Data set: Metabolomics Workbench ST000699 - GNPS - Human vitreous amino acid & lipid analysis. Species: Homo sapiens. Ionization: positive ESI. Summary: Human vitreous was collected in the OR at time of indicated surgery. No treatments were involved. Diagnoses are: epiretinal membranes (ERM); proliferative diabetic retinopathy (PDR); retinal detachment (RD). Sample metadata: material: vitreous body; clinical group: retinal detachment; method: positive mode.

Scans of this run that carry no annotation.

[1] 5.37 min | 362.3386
• 57.0724 = 4
• 127.1111 = 5
• 201.1476 = 34
• 327.2519 = 55
• 345.2549 = 4
• 362.3401 = 100

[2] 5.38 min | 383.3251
• 331.3351 = 7
• 349.3463 = 12
• 366.3724 = 100
• 383.3299 = 62

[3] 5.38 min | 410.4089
• 59.0628 = 43
• 149.0242 = 100
• 150.0259 = 71
• 151.0327 = 50
• 167.0359 = 30
• 168.0414 = 23
• 281.1736 = 34
• 393.2869 = 90
• 393.3061 = 52
• 410.4065 = 65

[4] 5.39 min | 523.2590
• 107.0490 = 6
• 131.0490 = 3
• 131.0825 = 6
• 144.0572 = 3
• 159.0189 = 10
• 159.0812 = 32
• 215.0850 = 17
• 253.1222 = 5
• 256.9877 = 3
• 523.2598 = 100

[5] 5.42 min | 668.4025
• 159.0817 = 12
• 215.1389 = 5
• 231.0781 = 8
• 253.1238 = 10
• 309.1827 = 6
• 539.2551 = 9
• 539.2799 = 5
• 595.3146 = 58
• 651.3769 = 100
• 668.4051 = 23

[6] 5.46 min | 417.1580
• 147.0216 = 19
• 214.9504 = 12
• 215.1449 = 4
• 335.1724 = 10
• 417.1548 = 100

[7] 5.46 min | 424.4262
• 59.0630 = 81
• 89.0593 = 5
• 133.0890 = 8
• 239.1482 = 100
• 323.2322 = 20
• 407.3109 = 17
• 407.3992 = 17
• 424.4307 = 12

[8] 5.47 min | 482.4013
• 89.0580 = 7
• 133.0868 = 8
• 252.2648 = 7
• 264.2664 = 100
• 282.2747 = 5
• 283.1700 = 52
• 464.4431 = 100
• 482.3962 = 59

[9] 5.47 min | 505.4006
• 59.0626 = 57
• 117.0406 = 4
• 262.9745 = 4
• 328.2502 = 8
• 470.3670 = 8
• 470.3843 = 6
• 505.4012 = 100

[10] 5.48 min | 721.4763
• 69.0499 = 5
• 119.0898 = 4
• 331.1768 = 3
• 385.3218 = 4
• 653.4368 = 32
• 653.4579 = 3
• 721.4739 = 100

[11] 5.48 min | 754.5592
• 88.1136 = 2
• 100.1194 = 1
• 102.1289 = 16
• 184.0729 = 6
• 754.5533 = 100

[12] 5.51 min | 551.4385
• 351.2840 = 6
• 446.9978 = 8
• 469.3264 = 100
• 507.2002 = 7
• 509.2731 = 4

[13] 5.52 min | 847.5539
• 219.1736 = 12
• 552.3435 = 23
• 606.2693 = 4
• 630.3348 = 4
• 755.2212 = 3
• 770.4868 = 4
• 770.5103 = 19
• 770.5477 = 3
• 830.5273 = 15
• 847.5574 = 100

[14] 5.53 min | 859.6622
• 184.0729 = 10
• 413.2661 = 31
• 469.3276 = 32
• 859.6636 = 100

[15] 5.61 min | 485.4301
• 59.0632 = 55
• 384.2398 = 4
• 425.2341 = 6
• 485.4277 = 100

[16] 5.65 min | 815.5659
• 219.1735 = 31
• 233.1935 = 11
• 579.5332 = 58
• 609.2900 = 3
• 780.4792 = 9
• 798.5270 = 8
• 815.5624 = 100

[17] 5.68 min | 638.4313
• 88.1130 = 30
• 279.1120 = 2
• 335.1743 = 3
• 453.1225 = 4
• 509.1869 = 16
• 565.2429 = 10
• 621.3105 = 57
• 638.4311 = 100

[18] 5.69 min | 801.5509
• 203.1432 = 5
• 219.1745 = 100
• 728.4604 = 8
• 784.5221 = 39
• 801.5472 = 63

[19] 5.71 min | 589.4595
• 59.0632 = 21
• 59.9462 = 2
• 291.1962 = 2
• 413.2548 = 10
• 414.2783 = 6
• 533.3542 = 21
• 589.4655 = 100

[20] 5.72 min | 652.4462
• 102.1278 = 23
• 635.3660 = 100
• 652.4471 = 57

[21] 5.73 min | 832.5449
• 579.5343 = 100
• 815.4307 = 9
• 815.5188 = 26
• 832.5508 = 12

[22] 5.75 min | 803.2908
• 203.1425 = 4
• 219.1744 = 100
• 220.1778 = 53
• 221.1807 = 4
• 785.5285 = 11
• 786.5312 = 7

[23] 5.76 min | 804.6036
• 219.1747 = 94
• 220.1780 = 100
• 221.1814 = 43
• 222.1838 = 8
• 413.2681 = 4
• 731.4689 = 4
• 787.5318 = 39

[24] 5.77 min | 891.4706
• 610.3249 = 14
• 610.3353 = 18
• 611.3199 = 68
• 613.5215 = 34
• 614.5217 = 100
• 806.4869 = 34
• 806.5179 = 59
• 829.5123 = 29
• 847.4338 = 21
• 874.4858 = 23

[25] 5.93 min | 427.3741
• 59.0643 = 19
• 121.1005 = 30
• 139.1174 = 32
• 185.1170 = 100
• 262.9893 = 15
• 339.0444 = 28
• 344.9872 = 54
• 409.2851 = 19
• 410.3963 = 74
• 427.3751 = 93

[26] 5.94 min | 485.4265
• 59.0642 = 41
• 214.9941 = 9
• 276.9687 = 2
• 362.9197 = 8
• 362.9446 = 4
• 485.4312 = 100

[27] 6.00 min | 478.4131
• 88.1135 = 52
• 327.2901 = 100
• 461.3625 = 15

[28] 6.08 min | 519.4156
• 59.0628 = 44
• 129.1022 = 12
• 329.2624 = 4
• 356.2779 = 5
• 357.2833 = 4
• 357.3026 = 4
• 358.2934 = 11
• 413.2618 = 17
• 439.3788 = 5
• 519.4174 = 100

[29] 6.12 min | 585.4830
• 59.0636 = 100
• 133.0877 = 12
• 175.1005 = 21
• 195.1771 = 36
• 421.2353 = 21
• 507.2272 = 23
• 525.3663 = 36

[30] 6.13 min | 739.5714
• 556.5041 = 20
• 680.4956 = 34
• 739.5645 = 100
